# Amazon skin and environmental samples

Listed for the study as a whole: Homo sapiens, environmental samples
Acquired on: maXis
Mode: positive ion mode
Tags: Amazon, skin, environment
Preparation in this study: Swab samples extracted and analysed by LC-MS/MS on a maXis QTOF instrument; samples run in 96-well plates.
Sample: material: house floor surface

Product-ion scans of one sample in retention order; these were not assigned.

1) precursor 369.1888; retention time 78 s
(367.2124 181)
(324.1043 200)
(293.1021 203)
(261.0243 178)
(225.1081 225)
(221.0167 200)
(217.0800 203)
(216.0502 225)
(210.0847 225)
(209.0754 796)
(197.0747 190)
(185.0405 212)
(183.0988 999)
(181.0812 219)
(177.0060 184)
(167.0389 197)
(154.0712 234)
(128.0486 203)

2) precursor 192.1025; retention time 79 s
(192.1004 999)
(175.1489 136)
(174.0888 143)
(173.0813 143)
(170.1104 143)
(167.9810 250)
(157.0814 140)
(155.0747 140)
(153.0562 143)
(151.1169 129)
(139.0767 154)
(137.0608 136)
(135.0804 149)
(133.0639 132)
(131.9540 136)
(129.0765 170)
(119.0490 134)
(95.0877 136)

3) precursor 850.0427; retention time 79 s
(850.0513 559)
(808.9913 716)
(807.9938 999)
(760.2658 262)
(675.9728 336)
(649.9728 301)
(629.1145 240)
(583.9901 236)
(563.9615 353)
(547.5837 270)
(523.9789 240)
(467.9342 262)
(458.0232 371)
(423.1657 284)
(370.9809 288)
(369.1275 266)
(236.9644 323)
(180.1808 244)

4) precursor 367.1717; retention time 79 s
(349.1396 130)
(339.0942 142)
(251.0711 128)
(239.0571 142)
(235.0952 122)
(227.0810 231)
(225.1148 128)
(213.1292 128)
(211.0842 134)
(209.0788 301)
(205.0896 134)
(200.0413 128)
(191.1284 130)
(188.0898 126)
(184.1019 203)
(183.0969 999)
(181.0861 150)
(147.1091 132)

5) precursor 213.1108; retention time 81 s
(213.1105 999)
(203.0905 196)
(197.0939 229)
(195.1031 564)
(195.0632 196)
(170.9828 220)
(167.0723 247)
(166.0819 199)
(165.0663 205)
(154.0441 214)
(153.0862 272)
(152.1157 220)
(151.0388 365)
(135.1151 196)
(135.0804 199)
(126.1101 211)
(121.0998 199)
(109.0629 377)

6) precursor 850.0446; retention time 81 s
(850.0441 429)
(809.0054 391)
(807.9982 999)
(675.9904 387)
(596.9848 230)
(583.1592 204)
(530.0259 242)
(473.1867 204)
(473.0613 268)
(468.5708 234)
(432.8347 196)
(391.0544 280)
(372.1472 204)
(341.9446 204)
(272.0260 234)
(257.9532 200)
(248.9180 221)
(245.9379 268)

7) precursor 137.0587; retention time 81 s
(137.0551 432)
(135.0504 814)
(124.0469 802)
(121.0407 419)
(111.0484 962)
(110.1077 703)
(109.0659 802)
(106.0406 629)
(97.0342 999)
(95.0859 826)
(94.0630 703)

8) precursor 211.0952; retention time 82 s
(211.0930 999)
(195.0953 235)
(194.0803 247)
(193.1100 251)
(180.0739 274)
(171.1361 247)
(169.0334 239)
(167.0759 251)
(163.0623 243)
(157.0872 227)
(154.0612 274)
(151.1486 243)
(151.0392 243)
(142.9844 274)
(113.0571 310)
(103.0747 223)
(98.9826 251)
(95.0857 278)

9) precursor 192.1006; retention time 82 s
(192.1011 999)
(182.0910 133)
(182.0689 140)
(173.0796 220)
(172.0765 151)
(168.0501 155)
(167.9767 140)
(157.0863 129)
(149.9656 233)
(147.0402 193)
(139.0860 142)
(139.0391 124)
(138.0353 122)
(133.1014 222)
(118.0455 180)
(107.9632 135)
(107.0892 129)
(91.0583 133)

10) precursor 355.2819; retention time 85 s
(355.2831 999)
(339.1305 133)
(325.1929 129)
(268.0695 239)
(259.0812 135)
(226.0813 160)
(214.1053 129)
(207.0893 184)
(199.0918 135)
(197.0793 348)
(196.0655 198)
(195.0998 135)
(195.0613 222)
(184.1015 136)
(183.0997 748)
(171.0242 133)
(169.0204 133)
(114.0961 131)

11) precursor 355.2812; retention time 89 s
(355.2835 999)
(345.1759 105)
(315.0701 160)
(267.0745 96)
(265.0802 101)
(255.1413 121)
(225.1116 161)
(223.0856 179)
(199.0866 139)
(197.0779 157)
(195.0609 232)
(183.0998 500)
(182.0882 157)
(179.0802 94)
(171.0996 99)
(162.1268 99)
(141.0860 101)
(125.0963 104)

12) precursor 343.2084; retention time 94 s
(341.2674 109)
(324.1328 44)
(285.0879 41)
(265.1380 36)
(263.0806 46)
(261.0788 45)
(259.0248 39)
(258.1798 39)
(254.9827 40)
(223.1230 40)
(222.0878 42)
(216.0881 36)
(192.0501 50)
(184.1019 148)
(183.0996 999)
(181.0826 63)
(179.0643 36)
(165.0918 41)

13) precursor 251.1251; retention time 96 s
(251.1279 999)
(248.0936 122)
(235.1179 122)
(234.1238 160)
(234.0782 122)
(219.0173 146)
(207.0608 164)
(204.1021 146)
(201.0744 151)
(191.1090 122)
(181.0891 140)
(179.0803 125)
(178.0575 138)
(172.0997 127)
(163.0953 133)
(155.1439 122)
(97.0733 170)
(83.0837 186)

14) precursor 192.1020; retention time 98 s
(192.1038 999)
(178.0680 124)
(175.1092 110)
(174.0900 112)
(174.0270 131)
(173.0894 146)
(168.9801 124)
(161.0578 118)
(161.0250 110)
(158.0870 112)
(151.9588 112)
(151.1143 141)
(126.0430 118)
(118.0441 135)
(116.9722 110)
(105.0723 114)
(97.9862 129)
(81.0146 114)

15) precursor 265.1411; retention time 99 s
(265.1406 999)
(249.1489 301)
(243.0591 176)
(231.0312 198)
(225.0184 193)
(224.0473 201)
(221.0697 170)
(220.1042 176)
(212.0710 195)
(210.0954 184)
(205.1200 193)
(193.1011 181)
(180.0899 371)
(164.0996 206)
(149.0612 179)
(129.0967 240)
(127.0396 218)
(123.0800 176)

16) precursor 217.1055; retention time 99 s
(217.1053 999)
(199.0983 428)
(186.0964 424)
(183.9763 306)
(183.1017 663)
(175.0750 374)
(171.1100 353)
(159.1110 336)
(159.0872 298)
(157.9296 306)
(153.0897 449)
(147.0535 290)
(144.0793 353)
(141.0916 357)
(139.0133 319)
(109.0691 357)
(91.0564 365)
(87.0457 319)

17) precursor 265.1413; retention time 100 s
(265.1414 999)
(249.1501 291)
(244.0396 257)
(241.0481 235)
(229.0824 284)
(227.1228 242)
(223.1338 280)
(219.1055 246)
(207.0979 238)
(206.0921 272)
(193.0944 246)
(189.0894 235)
(171.0892 477)
(163.1156 235)
(151.0386 250)
(145.1073 272)
(143.1122 284)
(111.0483 246)

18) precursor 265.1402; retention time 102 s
(265.1422 999)
(249.1489 461)
(245.0903 256)
(230.1045 244)
(222.0877 310)
(220.1071 267)
(199.1087 263)
(191.1117 240)
(179.0855 283)
(173.0816 248)
(167.1107 302)
(163.1130 267)
(149.0879 236)
(143.1093 283)
(125.0986 240)
(102.0278 252)
(97.1025 240)
(95.0876 287)

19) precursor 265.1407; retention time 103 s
(265.1408 999)
(263.1256 270)
(245.0717 278)
(241.0488 367)
(225.0930 278)
(211.0965 282)
(206.0807 266)
(197.0334 287)
(193.0880 261)
(185.0836 261)
(182.0722 266)
(177.0852 270)
(177.0244 257)
(159.0769 261)
(143.1050 287)
(136.0756 295)
(128.0755 346)
(97.0655 257)

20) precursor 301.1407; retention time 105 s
(301.1403 898)
(285.1853 380)
(272.1145 380)
(267.1559 565)
(233.1029 380)
(223.1052 416)
(220.0867 428)
(213.1089 428)
(199.0836 446)
(183.0996 999)
(173.1367 470)
(146.0596 434)
(141.0859 571)
(137.0631 410)
(125.0919 660)
(110.1035 387)
(102.0897 535)
(88.0764 416)

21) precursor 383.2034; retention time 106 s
(381.1881 133)
(343.1356 144)
(290.0604 119)
(225.1104 888)
(225.0743 203)
(223.0946 984)
(213.0785 183)
(209.0739 177)
(185.0431 177)
(184.1059 307)
(183.1388 121)
(183.0973 999)
(182.1018 117)
(181.0827 442)
(180.0873 135)
(138.0470 117)
(105.0337 124)
(85.0633 128)

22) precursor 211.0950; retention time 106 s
(211.0946 999)
(207.1523 308)
(201.0632 389)
(193.1257 500)
(192.1521 363)
(179.0829 318)
(175.0746 308)
(165.9999 328)
(165.0893 338)
(155.1059 469)
(153.0895 570)
(151.1169 348)
(146.1101 343)
(137.0654 383)
(127.0809 313)
(109.0961 459)
(99.0490 303)
(95.0499 545)

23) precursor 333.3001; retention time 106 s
(317.1167 392)
(300.1241 363)
(256.1013 392)
(254.1422 392)
(251.0647 399)
(227.0360 375)
(226.0037 410)
(199.1817 470)
(181.0540 399)
(179.0963 470)
(156.1360 363)
(151.0981 999)
(150.0630 399)
(145.0834 416)
(143.1114 725)
(140.0701 392)
(137.0584 488)
(127.1503 410)

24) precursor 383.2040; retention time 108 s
(284.1219 111)
(251.1233 133)
(226.1099 151)
(226.0396 104)
(225.1078 535)
(225.0706 146)
(223.0943 999)
(209.0759 206)
(208.0890 102)
(205.0831 108)
(197.0355 98)
(195.1009 127)
(192.0721 105)
(183.0974 857)
(181.0887 164)
(179.0678 165)
(170.1052 110)
(143.1312 98)

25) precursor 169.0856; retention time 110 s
(169.0842 999)
(159.0685 205)
(153.0562 232)
(151.0773 346)
(151.0307 214)
(145.0594 189)
(143.1051 184)
(141.0549 280)
(127.1145 181)
(126.9935 193)
(125.0630 211)
(123.0822 283)
(109.0608 247)
(109.0255 388)
(108.0785 205)
(96.0945 241)
(95.0877 193)
(95.0586 187)

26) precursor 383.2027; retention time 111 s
(269.0699 249)
(251.1340 249)
(227.0860 280)
(226.1121 596)
(225.1103 996)
(225.0753 659)
(223.0935 999)
(221.0788 296)
(216.0822 240)
(209.0806 690)
(205.0794 280)
(199.1004 391)
(190.0634 221)
(183.0994 639)
(181.0849 350)
(155.1118 246)
(155.0796 230)
(145.0514 217)

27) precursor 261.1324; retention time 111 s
(261.1320 999)
(245.0159 67)
(243.1740 65)
(232.0357 67)
(227.1649 93)
(227.0900 102)
(209.1285 75)
(207.1384 81)
(200.1031 98)
(186.0870 76)
(185.0431 108)
(175.0042 68)
(144.0655 71)
(141.0894 73)
(137.0584 77)
(131.0581 77)
(126.0320 76)
(93.0669 74)

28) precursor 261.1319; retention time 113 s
(261.1307 999)
(259.1583 111)
(251.0679 114)
(245.1870 148)
(243.1562 213)
(242.1613 109)
(231.1372 111)
(225.1485 193)
(223.1260 107)
(207.1390 107)
(195.0926 125)
(188.0980 135)
(182.0804 132)
(155.0994 109)
(143.1103 113)
(143.0718 127)
(133.0662 118)
(90.0557 121)

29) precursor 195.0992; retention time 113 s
(195.0968 999)
(183.0797 260)
(179.1096 539)
(163.0369 283)
(162.0662 283)
(153.0906 264)
(150.0411 252)
(138.0681 307)
(137.0631 252)
(133.1006 236)
(129.0268 240)
(119.0955 283)
(117.0949 232)
(115.0730 244)
(109.0276 256)
(107.0851 260)
(99.0855 236)
(97.0283 252)

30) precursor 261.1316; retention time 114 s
(261.1323 999)
(242.1798 63)
(227.1666 111)
(225.1566 96)
(221.1141 73)
(209.1543 106)
(207.1361 90)
(205.1315 85)
(203.9942 69)
(201.1088 62)
(197.0495 71)
(189.0425 63)
(183.1119 80)
(169.0851 96)
(166.0934 94)
(123.0780 73)
(112.0857 64)
(95.0495 67)

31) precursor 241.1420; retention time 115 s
(241.1408 999)
(235.0525 211)
(225.1541 331)
(223.1303 342)
(218.0416 320)
(205.1274 494)
(183.1014 397)
(181.0855 457)
(181.0532 223)
(180.0766 200)
(149.1050 205)
(146.0548 223)
(141.0881 251)
(132.0659 211)
(125.0955 237)
(109.1003 297)
(101.0602 208)
(95.0866 203)

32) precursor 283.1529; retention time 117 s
(283.1530 999)
(281.1309 135)
(267.1612 246)
(267.1234 148)
(265.1428 156)
(262.0756 162)
(259.1711 140)
(247.2472 246)
(223.0864 158)
(207.0952 131)
(207.0408 131)
(205.1240 160)
(195.0760 131)
(148.0834 148)
(139.1104 192)
(125.0986 179)
(113.1342 165)
(101.0583 129)

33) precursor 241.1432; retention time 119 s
(241.1415 999)
(225.1576 254)
(225.0793 214)
(224.1394 176)
(224.1040 187)
(223.0951 240)
(221.0817 203)
(207.1375 310)
(181.0882 307)
(173.0164 219)
(172.0893 179)
(143.1076 192)
(140.0443 262)
(121.0998 190)
(115.0708 176)
(109.1024 259)
(99.0438 222)
(81.0719 192)

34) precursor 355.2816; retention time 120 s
(355.2825 999)
(353.2637 83)
(349.0875 67)
(338.1942 67)
(338.1320 135)
(327.1499 71)
(297.1388 80)
(256.0982 91)
(216.0647 70)
(208.0518 82)
(197.0790 89)
(196.0685 72)
(195.1025 76)
(188.0652 69)
(183.0620 70)
(173.0802 81)
(172.0945 66)
(99.0835 69)

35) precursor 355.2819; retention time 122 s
(355.2813 999)
(353.1862 89)
(335.1322 84)
(286.0790 83)
(247.9810 81)
(247.1239 89)
(236.0808 82)
(225.1041 114)
(224.0623 102)
(223.0962 110)
(185.0842 93)
(183.0999 117)
(181.0825 126)
(169.0878 81)
(151.1511 82)
(141.0884 130)
(139.0790 95)
(107.0872 83)

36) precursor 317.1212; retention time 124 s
(283.1596 430)
(281.1775 275)
(281.1321 360)
(281.1017 999)
(280.1683 263)
(276.0904 283)
(275.0871 290)
(228.0976 368)
(209.0775 906)
(208.0260 263)
(197.0801 260)
(197.0551 275)
(195.1009 283)
(194.0601 287)
(182.0519 395)
(178.0591 472)
(98.0690 279)
(85.1055 290)

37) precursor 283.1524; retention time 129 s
(283.1516 999)
(273.0794 61)
(265.1418 172)
(264.1683 70)
(223.0951 88)
(219.1526 70)
(198.1309 74)
(192.1162 63)
(185.1143 77)
(182.0857 72)
(178.0746 85)
(123.0414 87)
(116.1053 67)
(115.0414 76)
(111.0818 67)
(107.0521 78)
(105.0744 62)
(85.0523 76)

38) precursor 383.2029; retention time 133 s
(366.2007 203)
(306.0946 198)
(292.0887 178)
(287.0920 189)
(264.1684 209)
(239.0899 257)
(237.0103 206)
(227.1356 212)
(225.1102 409)
(224.0968 437)
(223.0941 999)
(221.0315 181)
(220.0673 282)
(209.0815 460)
(187.0878 189)
(183.0994 429)
(164.0794 203)
(123.0834 178)

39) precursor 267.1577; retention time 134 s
(267.1569 999)
(249.1949 84)
(249.1498 105)
(249.1108 105)
(247.0863 71)
(231.0223 72)
(225.0764 68)
(223.1443 68)
(202.9138 71)
(191.1128 81)
(188.9905 81)
(169.0944 100)
(167.1074 81)
(127.0719 71)
(125.0674 75)
(99.0558 105)
(99.0431 89)
(83.0837 86)

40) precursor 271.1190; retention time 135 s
(271.1181 999)
(253.2252 333)
(228.1118 670)
(213.0681 324)
(211.0920 386)
(211.0157 355)
(209.0691 320)
(205.1001 315)
(204.1020 311)
(191.1172 355)
(186.0911 457)
(182.0695 333)
(181.0490 324)
(170.0688 653)
(165.0663 369)
(155.1068 320)
(152.0445 315)
(135.0816 506)

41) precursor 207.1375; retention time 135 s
(207.1407 999)
(191.1062 604)
(189.1326 545)
(189.1080 435)
(177.0535 450)
(176.0832 515)
(167.1416 345)
(161.0957 380)
(160.0855 335)
(154.0415 430)
(149.0991 585)
(147.1210 615)
(139.0251 330)
(130.1334 340)
(123.0782 510)
(119.0923 540)
(95.0489 325)
(88.0782 460)

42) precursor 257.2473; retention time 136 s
(257.2452 999)
(248.1168 265)
(245.0375 284)
(241.1482 356)
(240.1792 299)
(239.1309 409)
(199.1031 329)
(197.0271 250)
(193.1295 254)
(167.0337 257)
(159.0835 261)
(139.0719 473)
(137.1329 254)
(134.1024 291)
(121.0997 291)
(99.0453 484)
(96.0497 254)
(89.0611 291)

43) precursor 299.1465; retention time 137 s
(299.1479 999)
(297.1328 490)
(288.0797 302)
(283.1771 325)
(279.1144 311)
(265.1360 556)
(258.2541 306)
(257.2454 481)
(252.0452 306)
(250.1268 316)
(245.1263 316)
(239.0929 297)
(211.0504 316)
(203.9487 302)
(179.0616 297)
(169.0478 358)
(145.0714 368)
(101.0582 311)

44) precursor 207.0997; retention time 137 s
(207.0972 999)
(204.1418 437)
(189.1055 437)
(185.9826 437)
(174.0953 584)
(165.0714 555)
(164.0716 577)
(151.0737 859)
(150.1054 503)
(149.0976 792)
(147.0511 422)
(143.1059 681)
(138.0236 444)
(135.0803 429)
(125.0985 451)
(124.0844 459)
(123.0855 503)
(121.0997 555)

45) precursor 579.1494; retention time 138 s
(579.1559 683)
(409.0894 946)
(381.0937 450)
(351.2227 625)
(333.0976 660)
(325.1627 526)
(323.1466 631)
(311.2005 450)
(301.0862 508)
(289.0728 526)
(287.0548 678)
(283.1124 520)
(282.1416 456)
(271.0660 648)
(259.0642 590)
(220.0581 421)
(139.0447 935)
(127.0383 999)

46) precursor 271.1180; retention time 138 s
(271.1189 999)
(269.1665 318)
(253.1433 297)
(252.2062 255)
(249.1029 313)
(237.1190 284)
(228.1123 405)
(215.0431 263)
(213.1175 297)
(189.1265 456)
(169.0866 389)
(167.0722 293)
(160.0528 272)
(139.0391 489)
(135.0803 293)
(125.0955 272)
(110.0325 268)
(97.0283 426)

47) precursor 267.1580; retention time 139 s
(267.1579 999)
(265.1062 123)
(249.1454 216)
(249.1124 185)
(235.0474 115)
(233.1271 92)
(231.1322 99)
(215.1422 116)
(209.1137 118)
(207.0179 86)
(189.1306 85)
(156.0888 85)
(149.0977 137)
(131.0899 110)
(124.0424 87)
(117.0713 137)
(110.0263 86)
(109.0649 85)

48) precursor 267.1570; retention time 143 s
(267.1571 999)
(249.1479 92)
(249.1113 95)
(248.9523 67)
(231.1402 64)
(207.1838 70)
(206.0978 66)
(195.1148 63)
(193.0846 63)
(173.0948 124)
(171.1283 75)
(169.0463 64)
(167.1056 66)
(154.0983 62)
(129.0764 70)
(121.1010 68)
(121.0647 66)
(95.0508 62)

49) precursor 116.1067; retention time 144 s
(116.1077 999)
(84.9313 114)

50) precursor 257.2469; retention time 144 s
(257.2496 999)
(241.1103 248)
(217.0769 259)
(217.0399 227)
(205.1244 280)
(197.1583 301)
(197.1248 251)
(193.1250 269)
(179.0670 280)
(163.0699 227)
(135.0803 347)
(131.0307 259)
(127.1144 283)
(111.0795 251)
(97.0669 230)
(95.0470 492)
(83.0511 262)
(75.0467 287)

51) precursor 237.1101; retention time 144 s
(237.1097 999)
(221.0639 246)
(220.0718 246)
(219.1012 246)
(201.1011 323)
(199.0891 270)
(197.1137 246)
(191.1027 246)
(184.0789 295)
(175.0718 295)
(174.0481 266)
(161.1037 319)
(159.1161 246)
(125.0607 254)
(123.0811 246)
(100.0495 364)
(99.0450 258)
(97.1027 246)

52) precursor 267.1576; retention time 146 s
(267.1565 999)
(258.1648 103)
(251.1275 106)
(250.1581 78)
(249.1541 91)
(249.1128 100)
(248.0653 86)
(227.1017 97)
(226.1112 81)
(210.1271 76)
(209.1203 101)
(186.1181 79)
(141.0907 83)
(125.0585 105)
(121.0997 78)
(114.0239 77)
(101.0622 106)
(99.0434 82)

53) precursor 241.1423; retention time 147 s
(241.1403 999)
(224.1355 235)
(224.0116 217)
(223.1337 339)
(207.1342 342)
(197.1275 217)
(181.0812 306)
(162.9404 195)
(153.0895 321)
(145.0689 199)
(137.0909 238)
(135.0802 376)
(125.0989 425)
(119.0867 241)
(109.0652 199)
(99.0439 260)
(95.0845 284)
(95.0488 208)

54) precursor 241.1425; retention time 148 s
(241.1402 999)
(239.1297 253)
(223.1351 294)
(207.1401 235)
(195.0953 243)
(183.1031 228)
(181.1260 200)
(181.0817 249)
(159.1135 157)
(149.0969 245)
(141.0960 139)
(125.0585 271)
(123.0789 196)
(121.1051 139)
(107.0863 188)
(101.0602 208)
(98.0689 141)
(81.0719 141)

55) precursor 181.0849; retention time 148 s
(181.0830 999)
(177.0270 311)
(165.0918 760)
(163.0761 516)
(154.0859 306)
(151.0362 339)
(141.9824 315)
(138.0516 282)
(135.1133 401)
(123.0811 454)
(123.0422 401)
(121.1013 325)
(121.0669 296)
(112.0351 296)
(99.0478 277)
(95.0517 320)
(93.0697 277)
(85.0321 335)

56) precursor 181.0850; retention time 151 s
(181.0835 999)
(171.0294 146)
(169.0980 157)
(168.0733 153)
(165.0940 153)
(163.0731 222)
(163.0318 144)
(158.0346 128)
(155.0696 193)
(147.0825 135)
(144.0961 159)
(135.0747 144)
(123.0769 130)
(123.0466 218)
(121.0625 150)
(118.0736 137)
(99.0558 132)
(91.0545 137)

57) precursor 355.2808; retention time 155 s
(355.2804 999)
(335.2973 75)
(321.1299 76)
(315.2077 76)
(315.1159 72)
(293.2856 93)
(290.1516 89)
(271.1510 78)
(268.0826 74)
(256.1330 74)
(239.1143 72)
(233.1270 81)
(221.0904 74)
(193.0928 77)
(183.0962 96)
(154.0957 80)
(109.0697 114)
(86.0710 77)

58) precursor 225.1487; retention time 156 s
(225.1459 999)
(209.1532 521)
(209.1129 391)
(207.1367 648)
(207.0607 391)
(191.1066 492)
(178.0672 347)
(173.1330 297)
(167.0678 330)
(165.0919 645)
(153.0887 463)
(151.1149 337)
(149.1317 405)
(149.0970 438)
(127.1093 380)
(121.1003 677)
(109.1009 572)
(109.0629 507)

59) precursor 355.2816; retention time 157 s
(355.2813 999)
(353.1883 135)
(340.1455 113)
(290.1314 89)
(287.1255 88)
(252.1210 105)
(223.0962 89)
(209.0853 84)
(187.0986 83)
(185.0836 158)
(185.0403 85)
(183.0977 140)
(164.0411 89)
(150.0605 85)
(148.0557 83)
(127.1055 83)
(127.0786 100)
(113.0665 84)

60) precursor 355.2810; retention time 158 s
(355.2825 999)
(303.1971 76)
(291.0926 69)
(276.0672 82)
(268.0762 75)
(244.0987 79)
(237.0439 70)
(218.0857 83)
(197.0802 195)
(192.1135 75)
(185.0809 175)
(167.0714 119)
(163.0388 162)
(155.1464 78)
(141.0908 71)
(135.0410 71)
(125.0976 105)
(109.1016 74)
